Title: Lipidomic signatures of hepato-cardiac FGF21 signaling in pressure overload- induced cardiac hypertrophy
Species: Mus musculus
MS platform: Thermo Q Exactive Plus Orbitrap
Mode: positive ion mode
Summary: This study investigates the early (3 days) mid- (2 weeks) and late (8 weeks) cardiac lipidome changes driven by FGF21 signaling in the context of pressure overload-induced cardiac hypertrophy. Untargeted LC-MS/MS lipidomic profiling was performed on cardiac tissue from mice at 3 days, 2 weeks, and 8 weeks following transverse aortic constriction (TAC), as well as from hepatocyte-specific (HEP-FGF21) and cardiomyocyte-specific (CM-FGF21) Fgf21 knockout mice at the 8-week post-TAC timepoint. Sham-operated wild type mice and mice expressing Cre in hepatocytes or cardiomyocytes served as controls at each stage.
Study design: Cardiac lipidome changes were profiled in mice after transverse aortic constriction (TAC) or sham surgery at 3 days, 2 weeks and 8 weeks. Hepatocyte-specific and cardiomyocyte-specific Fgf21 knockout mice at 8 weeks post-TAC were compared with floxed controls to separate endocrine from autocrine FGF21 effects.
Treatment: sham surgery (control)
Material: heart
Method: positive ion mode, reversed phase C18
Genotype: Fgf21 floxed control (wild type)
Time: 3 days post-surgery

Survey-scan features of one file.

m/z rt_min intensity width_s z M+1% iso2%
942.7312 15.09 4.1e6 8 1 75 -
1013.8344 15.09 2.6e6 8 - - -
1044.7996 15.12 9.6e6 8 1 77 30
1018.7843 15.16 9.4e6 6 1 81 -
1443.0038 15.19 5.6e6 8 1 89 45
1425.9773 15.19 3.8e6 8 1 89 38
575.5028 15.19 3.4e6 11 1 40 -
816.7066 15.19 2.8e6 8 1 51 -
765.0915 15.19 2.4e6 6 - - -
994.7836 15.23 1.0e8 8 1 75 28
601.5168 15.23 9.3e7 8 1 39 8
1469.0188 15.23 7.8e7 8 1 87 41
1451.9925 15.23 5.0e7 8 1 87 41
968.7686 15.23 4.6e7 8 1 72 -
1036.8319 15.23 1.1e7 8 1 78 -
995.7656 15.23 9.3e6 11 1 54 -
1064.8622 15.23 8.3e6 8 1 78 -
918.7324 15.23 6.0e6 17 1 71 -
960.8010 15.23 4.7e6 15 1 59 -
1078.8778 15.23 4.3e6 8 1 79 30
969.7486 15.23 4.1e6 8 - - -
1023.8180 15.23 3.8e6 11 1 38 -
866.7226 15.23 3.3e6 15 1 50 52
840.7066 15.23 2.5e6 6 1 63 24
942.7531 15.26 2.4e7 8 1 67 18
892.7381 15.26 2.0e7 8 1 64 -
868.7383 15.26 1.6e7 8 1 59 18
627.5339 15.26 1.4e7 8 1 43 9
1478.0067 15.26 1.1e7 8 1 88 39
1495.0331 15.26 1.0e7 8 1 73 30
842.7228 15.26 6.3e6 8 1 57 15
942.7303 15.26 4.1e6 6 1 69 -
934.7848 15.26 2.9e6 8 1 74 -
892.7182 15.26 2.8e6 6 1 80 -
910.7851 15.26 2.7e6 6 1 56 28
1020.8000 15.30 1.1e7 8 1 69 -
936.8012 15.30 6.8e6 6 1 62 24
944.7655 15.33 3.4e8 6 1 57 13
894.7533 15.33 6.0e7 8 1 62 18
918.7534 15.33 3.8e7 15 1 66 -
1014.8466 15.33 2.2e7 6 1 71 -
986.8152 15.33 2.1e7 8 1 71 -
1028.8625 15.33 1.2e7 6 1 78 -
964.8305 15.33 6.2e6 6 1 74 -
895.7369 15.33 5.3e6 8 - - -
986.7906 15.33 4.4e6 8 1 63 -
1000.8312 15.33 3.6e6 8 1 76 -
978.8468 15.33 3.0e6 6 - - -
968.7688 15.37 6.5e7 6 1 71 11
968.7485 15.37 1.2e7 6 - - -
1038.8471 15.37 6.3e6 6 1 67 -
1010.8159 15.37 4.9e6 6 1 71 -
1046.8157 15.37 3.2e6 8 1 83 32
1052.8632 15.37 2.9e6 6 1 69 -
880.7133 15.40 1.0e8 8 1 53 19
863.6913 15.40 5.3e7 8 1 65 -
994.7842 15.40 4.4e7 6 1 74 -
197.0805 15.40 1.3e7 8 - - -
922.7611 15.40 8.8e6 10 1 78 -
994.7605 15.40 6.9e6 6 1 80 -
964.8103 15.40 2.5e6 8 1 68 -
601.5188 15.44 6.7e7 10 1 42 -
1471.0342 15.44 2.9e7 8 1 88 39
1454.0076 15.44 1.9e7 10 1 85 39
1445.0195 15.44 4.6e6 8 1 87 41
906.7543 15.44 4.6e6 8 1 59 -
575.5028 15.44 3.8e6 10 1 41 -
920.7469 15.44 3.7e6 21 - - -
1427.9923 15.44 2.9e6 8 1 90 40
947.7824 15.47 1.3e8 8 1 25 5
1016.8624 15.47 1.9e7 8 1 74 27
948.7702 15.47 1.8e7 10 - - -
988.8318 15.47 1.8e7 8 1 68 -
1030.8781 15.47 1.0e7 8 1 67 27
1480.0228 15.47 5.4e6 10 1 80 41
932.7699 15.47 4.9e6 8 1 64 -
1002.8464 15.47 3.0e6 8 1 79 -
988.8065 15.47 2.9e6 8 1 80 -
1016.8359 15.47 2.9e6 10 - - -
792.7076 15.47 2.6e6 8 1 61 -
976.8283 15.47 2.2e6 8 1 47 -
970.7830 15.51 8.4e7 14 1 74 10
996.7997 15.51 5.4e7 8 1 74 -
971.7657 15.51 9.7e6 8 1 83 -
1012.8313 15.51 6.9e6 12 1 81 -
818.7235 15.51 6.3e6 8 1 58 15
1040.8625 15.51 6.3e6 8 1 78 -
1054.8783 15.51 3.9e6 10 1 78 -
629.5503 15.51 3.8e6 8 1 40 -
1066.8783 15.51 3.3e6 8 1 84 -
1497.0493 15.51 2.9e6 10 1 77 26
844.7386 15.54 3.5e7 6 1 57 16
912.8005 15.54 7.7e6 10 1 62 -
1022.8156 15.54 5.3e6 14 1 78 -
954.8459 15.54 4.0e6 8 1 71 24
886.7857 15.54 3.7e6 6 1 62 23
1015.8499 15.54 2.8e6 6 - - -
896.7641 15.57 6.4e8 6 1 55 9
870.7537 15.57 7.7e7 8 1 56 17
966.8467 15.57 3.7e7 6 1 65 22
938.8156 15.57 3.0e7 8 1 65 24
868.7391 15.57 2.0e7 6 1 58 -
980.8624 15.57 1.7e7 8 1 67 23
966.8220 15.57 7.9e6 14 - - -
952.8307 15.57 5.7e6 8 1 65 -
937.7984 15.57 4.8e6 8 - - -
980.8352 15.57 3.1e6 10 1 61 -
910.7839 15.57 2.3e6 8 1 76 -
871.7399 15.57 2.3e6 12 - - -
920.7664 15.61 3.0e8 6 1 59 -
947.7647 15.61 3.7e7 12 1 43 -
946.7610 15.61 3.4e7 12 - - -
921.7498 15.61 1.3e7 10 - - -
1004.8625 15.61 9.0e6 6 1 72 -
961.7959 15.61 2.6e6 6 1 95 60
925.7238 15.61 2.4e6 6 1 58 -
946.7799 15.64 2.4e8 8 1 54 7
990.8472 15.64 1.9e7 12 1 65 -
1016.8622 15.64 1.6e7 8 1 70 -
962.8155 15.64 1.4e7 6 1 71 -
988.8318 15.64 1.3e7 8 1 68 25
1030.8781 15.64 7.0e6 8 1 77 -
1002.8473 15.64 2.2e6 8 - - -
988.8073 15.64 2.1e6 8 - - -
972.7992 15.67 3.6e7 8 1 72 -
858.7545 15.67 7.2e6 8 1 57 -
1014.8474 15.67 4.0e6 8 1 70 60
577.5185 15.67 3.9e6 8 1 37 -
1042.8781 15.67 2.5e6 8 1 78 -
1447.0345 15.67 2.4e6 8 1 87 40
603.5346 15.67 2.1e6 10 1 48 -
996.7995 15.71 3.0e7 8 1 72 -
884.7702 15.71 1.2e7 8 1 61 20
1022.8155 15.71 8.3e6 6 1 79 -
997.7788 15.71 4.4e6 6 - - -
882.7545 15.71 2.5e6 8 1 57 -
922.7839 15.74 3.3e8 8 1 62 20
948.7941 15.74 2.0e8 8 1 50 21
949.7810 15.74 2.3e7 8 - - -
992.8620 15.74 2.2e7 8 1 66 23
964.8315 15.74 1.8e7 8 1 71 -
1018.8779 15.74 1.6e7 8 1 72 27
1006.8783 15.74 9.5e6 8 1 79 29
908.7704 15.74 8.4e6 8 1 62 -
1032.8934 15.74 8.0e6 8 1 71 28
992.8360 15.74 3.7e6 8 1 60 -
951.7861 15.74 3.4e6 8 - - -
978.8469 15.74 3.4e6 8 - - -
977.8339 15.74 3.3e6 8 - - -
1018.8513 15.74 2.5e6 8 1 75 51
927.7404 15.74 2.5e6 16 1 66 -
964.8078 15.74 2.2e6 8 1 57 -
953.7549 15.74 2.2e6 8 1 62 -
934.7855 15.78 9.5e6 6 1 69 -
960.8002 15.78 4.4e6 8 1 66 -
794.7232 15.78 3.0e6 8 - - -
862.7858 15.78 2.9e6 8 - - -
846.7535 15.81 1.2e8 8 1 53 16
820.7390 15.81 2.6e7 6 1 54 16
998.8149 15.81 1.8e7 18 1 71 -
1024.8314 15.81 1.2e7 8 1 78 -
888.8013 15.81 8.7e6 6 1 61 -
930.8466 15.81 4.6e6 10 - - -
998.7886 15.81 3.1e6 18 1 70 -
898.7782 15.84 8.4e8 6 1 36 13
872.7683 15.84 6.8e8 8 1 59 18
968.8627 15.84 4.2e7 6 1 69 24
942.8465 15.84 3.3e7 8 1 65 21
940.8316 15.84 2.8e7 8 1 62 25
914.8156 15.84 2.4e7 8 1 69 -
982.8783 15.84 1.8e7 8 1 64 23
956.8629 15.84 1.3e7 8 1 71 23
968.8373 15.84 1.0e7 6 1 60 37
940.8088 15.84 7.4e6 12 1 59 -
954.8468 15.84 5.9e6 8 1 69 34
913.7952 15.84 5.1e6 8 - - -
903.7400 15.84 5.0e6 10 1 54 -
928.8303 15.84 4.7e6 10 1 51 -
901.7739 15.84 4.0e6 6 - - -
881.7596 15.84 2.2e6 6 - - -
896.7704 15.88 1.3e8 6 1 64 -
923.7666 15.88 2.5e7 10 - - -
938.8167 15.88 5.5e6 6 - - -
980.8627 15.88 4.1e6 12 1 65 88
922.7828 15.91 2.4e8 6 1 57 -
974.8149 15.91 6.1e7 6 1 68 -
992.8622 15.91 1.5e7 12 1 69 -
974.7916 15.91 1.3e7 8 1 66 -
964.8318 15.91 1.2e7 6 1 63 -
925.7827 15.91 9.2e6 12 - - -
1006.8781 15.91 7.3e6 8 1 68 -
1044.8939 15.91 3.6e6 6 1 77 -
948.7985 15.94 1.8e8 8 1 59 -
990.8471 15.94 1.3e7 6 1 73 16
1000.8299 15.94 1.1e7 16 1 70 -
1018.8783 15.94 9.9e6 10 1 69 -
1032.8938 15.94 7.0e6 6 1 76 -
834.7548 15.94 6.0e6 8 1 53 -
1017.8675 15.94 2.2e6 8 - - -
886.7859 15.98 2.1e7 8 1 62 19
860.7704 15.98 1.2e7 6 1 64 -
1050.8467 15.98 2.7e6 6 - - -
924.7967 16.01 1.9e8 14 1 53 -
950.8127 16.01 7.8e7 10 1 74 28
976.8295 16.01 4.9e7 8 1 66 25
966.8471 16.01 1.3e7 14 1 62 -
994.8765 16.01 1.3e7 12 1 66 -
912.8013 16.01 1.1e7 8 1 65 -
951.7951 16.01 1.1e7 12 1 41 -
976.8075 16.01 1.0e7 8 1 73 22
1008.8929 16.01 7.8e6 12 1 64 -
1020.8923 16.01 6.6e6 10 1 71 -
1026.8469 16.01 4.2e6 14 1 74 -
899.7703 16.01 3.8e6 8 - - -
1046.9089 16.01 3.3e6 8 1 77 -
929.7562 16.01 2.2e6 8 1 69 -
1060.9245 16.01 2.1e6 8 1 75 -
906.7907 16.05 1.5e7 12 1 66 -
936.8007 16.05 1.1e7 6 1 66 -
910.7858 16.05 7.1e6 8 1 62 12
962.8160 16.05 4.6e6 8 1 65 -
932.8055 16.05 3.1e6 8 1 67 -
822.7548 16.08 2.8e7 6 1 57 15
890.8167 16.08 7.5e6 8 1 73 -
932.8628 16.08 4.3e6 10 1 58 -
796.7391 16.08 4.2e6 6 1 54 -
874.7823 16.11 8.2e8 8 1 55 16
900.7943 16.11 5.9e8 8 1 40 16
848.7696 16.11 2.2e8 6 1 57 16
901.7837 16.11 3.9e7 12 1 62 -
944.8621 16.11 3.8e7 8 1 60 21
916.8310 16.11 3.0e7 8 1 61 -
970.8772 16.11 2.7e7 8 1 69 25
942.8472 16.11 1.9e7 8 1 63 32
958.8784 16.11 1.5e7 8 1 64 25
984.8937 16.11 1.1e7 8 1 73 25
601.5185 16.11 7.9e6 8 1 39 -
915.8115 16.11 6.0e6 8 1 65 -
575.5026 16.11 5.5e6 8 1 34 -
930.8476 16.11 4.3e6 6 1 63 -
956.8625 16.11 4.1e6 8 1 60 43
942.8235 16.11 3.6e6 10 1 77 -
905.7553 16.11 3.2e6 10 1 64 -
879.7404 16.11 3.0e6 8 - - -
926.8117 16.15 1.2e8 8 1 64 -
927.7965 16.15 2.8e7 10 - - -
996.8934 16.15 1.1e7 8 1 72 -
968.8628 16.15 8.8e6 8 1 66 56
929.8278 16.15 6.3e6 8 - - -
1010.9094 16.15 5.6e6 10 1 71 -
929.8021 16.15 2.5e6 8 - - -
931.7709 16.15 2.1e6 16 1 65 -
950.8117 16.18 1.6e8 8 1 50 -
924.8005 16.18 9.4e7 6 1 66 -
976.8308 16.18 5.0e7 8 1 72 -
1020.8940 16.18 9.8e6 10 1 69 -
992.8629 16.18 9.7e6 6 - - -
994.8780 16.18 8.8e6 10 1 65 22
976.8069 16.18 7.2e6 8 1 77 -
966.8469 16.18 5.9e6 6 1 72 -
1034.9097 16.18 5.7e6 6 1 80 -
1008.8936 16.18 4.3e6 6 1 62 21
1046.9101 16.18 2.8e6 22 1 81 -
1002.8467 16.21 1.7e7 6 1 73 -
836.7703 16.21 6.1e6 8 1 53 16
953.8116 16.21 4.7e6 10 - - -
1002.8216 16.21 2.5e6 6 1 73 -
888.8011 16.25 2.8e7 8 1 64 20
914.8171 16.25 1.9e7 8 1 65 -
862.7860 16.25 1.4e7 6 1 58 17
1028.8627 16.25 3.3e6 12 1 68 -
953.8336 16.28 3.8e7 12 - - -
978.8454 16.28 3.4e7 10 1 73 29
1022.9076 16.28 5.6e6 12 1 69 -
940.8322 16.28 5.6e6 8 1 68 -
979.8274 16.28 3.9e6 8 1 40 -
1036.9243 16.28 3.8e6 12 1 76 -
1048.9254 16.28 3.1e6 8 1 72 -
1062.9414 16.28 2.3e6 8 1 75 -
858.7917 16.28 2.2e6 10 1 55 -
908.8068 16.32 1.0e7 6 1 64 -
964.8320 16.32 6.1e6 8 1 66 -
882.7910 16.32 5.5e6 6 1 63 -
938.8165 16.32 4.9e6 8 1 65 -
934.8217 16.32 3.5e6 8 1 69 -
978.8197 16.32 2.9e6 22 - - -
990.8477 16.32 2.8e6 8 1 72 -
876.7979 16.35 3.1e8 6 1 48 14
850.7853 16.35 1.8e8 6 1 57 16
902.7966 16.35 2.4e7 17 - - -
824.7707 16.35 2.4e7 6 1 55 -
946.8779 16.35 1.9e7 6 1 65 23
918.8479 16.35 1.6e7 8 1 62 -
920.8627 16.35 1.3e7 6 1 63 17
960.8940 16.35 1.0e7 8 1 63 22
892.8327 16.35 9.7e6 12 1 63 -
577.5187 16.35 8.1e6 8 1 40 -
934.8785 16.35 5.4e6 10 1 60 22
603.5344 16.35 4.9e6 6 1 39 -
918.8260 16.35 2.9e6 6 - - -
902.8128 16.39 3.0e8 8 1 52 17
928.8296 16.39 1.5e8 8 1 63 23
929.8139 16.39 2.6e7 10 1 45 9
972.8937 16.39 1.7e7 8 1 66 22
944.8632 16.39 1.3e7 8 1 68 25
998.9095 16.39 1.3e7 8 1 69 -
970.8790 16.39 9.3e6 8 1 70 31
986.9098 16.39 8.2e6 8 1 68 28
1012.9253 16.39 5.8e6 10 1 72 26
933.7865 16.39 2.3e6 8 1 69 28
907.7718 16.39 2.2e6 8 1 65 -
954.8461 16.42 4.7e7 8 1 69 25
1004.8629 16.42 1.5e7 10 1 74 -
955.8274 16.42 6.0e6 8 1 38 -
910.8216 16.42 5.2e6 8 1 63 22
884.8058 16.42 4.0e6 10 1 57 12
1024.9244 16.42 3.5e6 12 1 75 -
1038.9410 16.42 2.6e6 15 1 74 -
952.8323 16.45 2.3e7 8 1 69 21
1030.8789 16.45 5.1e6 8 1 81 -
1020.8947 16.45 3.6e6 8 1 78 -
1048.9258 16.45 2.8e6 13 1 78 -
994.8779 16.45 2.6e6 8 1 75 -
1062.9415 16.45 2.4e6 8 1 75 -
980.8613 16.49 1.7e7 13 1 49 -
890.8174 16.49 1.0e7 9 1 64 -
864.8019 16.49 5.3e6 9 1 60 -
1022.9100 16.49 3.5e6 11 1 66 -
916.8327 16.52 1.4e7 9 1 65 -
1006.8776 16.52 1.4e7 9 1 74 -
942.8483 16.52 8.3e6 9 1 68 -
968.8631 16.52 3.5e6 9 1 65 -
936.8379 16.56 5.6e6 6 1 64 -
992.8634 16.56 3.3e6 9 1 67 -
886.8227 16.56 2.4e6 9 1 59 -
910.8222 16.60 4.8e6 6 1 65 -
904.8318 16.63 8.5e7 9 1 62 20
930.8453 16.63 8.0e7 9 1 64 22
956.8624 16.63 6.1e7 9 1 75 27
878.8168 16.63 5.6e7 9 1 60 1
852.8017 16.63 1.3e7 9 1 56 -
946.8790 16.63 7.1e6 9 1 58 -
998.9101 16.63 6.5e6 9 1 67 -
972.8946 16.63 6.5e6 9 1 73 -
974.9090 16.63 6.0e6 9 1 67 22
1000.9248 16.63 5.8e6 9 1 64 -
1026.9408 16.63 5.4e6 9 1 67 -
920.8640 16.63 5.0e6 9 1 64 24
1014.9409 16.63 4.4e6 9 1 73 25
948.8937 16.63 4.0e6 9 1 68 18
1040.9565 16.63 4.0e6 11 1 69 -
988.9253 16.63 3.9e6 9 1 74 24
962.9100 16.63 2.2e6 9 1 72 24
982.8775 16.67 1.7e7 9 1 68 24
1032.8942 16.67 5.1e6 9 1 80 -
938.8520 16.67 3.8e6 9 1 69 -
982.8545 16.67 2.4e6 11 - - -
956.8408 16.67 2.4e6 11 - - -
944.8638 16.74 7.3e6 6 1 64 -
1008.8924 16.74 5.8e6 13 1 50 -
918.8485 16.74 5.0e6 9 1 64 -
970.8793 16.77 3.7e6 9 1 74 -
1034.9089 16.77 3.4e6 19 1 74 -
888.8383 16.77 2.4e6 9 - - -
964.8686 16.81 2.8e6 6 1 68 -
958.8778 16.88 3.1e7 8 1 70 25
932.8631 16.88 2.1e7 8 1 68 23
984.8937 16.88 1.9e7 8 1 71 28
906.8480 16.88 1.3e7 8 1 63 -
1000.9257 16.88 5.2e6 8 1 74 -
1028.9557 16.88 4.4e6 8 1 69 -
880.8326 16.88 3.9e6 8 1 61 -
1042.9721 16.88 3.4e6 8 1 73 26
974.9103 16.88 3.2e6 8 1 67 -
1026.9416 16.88 3.0e6 9 1 71 -
1054.9721 16.88 2.3e6 8 1 71 -
1016.9565 16.88 2.1e6 8 1 69 -
966.8835 16.92 2.3e6 7 1 67 -
1010.9089 16.92 2.2e6 13 1 78 -
972.8951 16.98 3.0e6 8 1 69 -
946.8796 16.98 2.8e6 8 1 69 -
986.9102 17.08 1.1e7 7 1 71 28
1028.9577 17.08 2.8e6 8 1 74 -
960.8950 17.09 1.0e7 5 1 68 23
1012.9259 17.09 4.9e6 5 1 75 -
1002.9421 17.09 2.7e6 5 1 71 -
1030.9709 17.09 2.3e6 7 1 66 23
934.8797 17.11 4.2e6 4 1 65 20
1014.9428 17.28 3.1e6 8 1 72 -
988.9272 17.32 3.6e6 6 1 72 24
1195.1249 17.45 3.8e6 4 1 93 41
1263.1865 17.70 1.6e7 4 1 99 48
1331.2498 17.91 4.6e6 4 1 110 57
332.3307 18.96 6.4e7 4 1 25 3
304.2993 18.96 4.2e6 4 1 20 -
360.3618 18.98 3.1e7 7 1 27 4
388.3931 18.98 3.3e6 7 1 30 3
226.9514 19.04 2.1e6 10 1 3 -
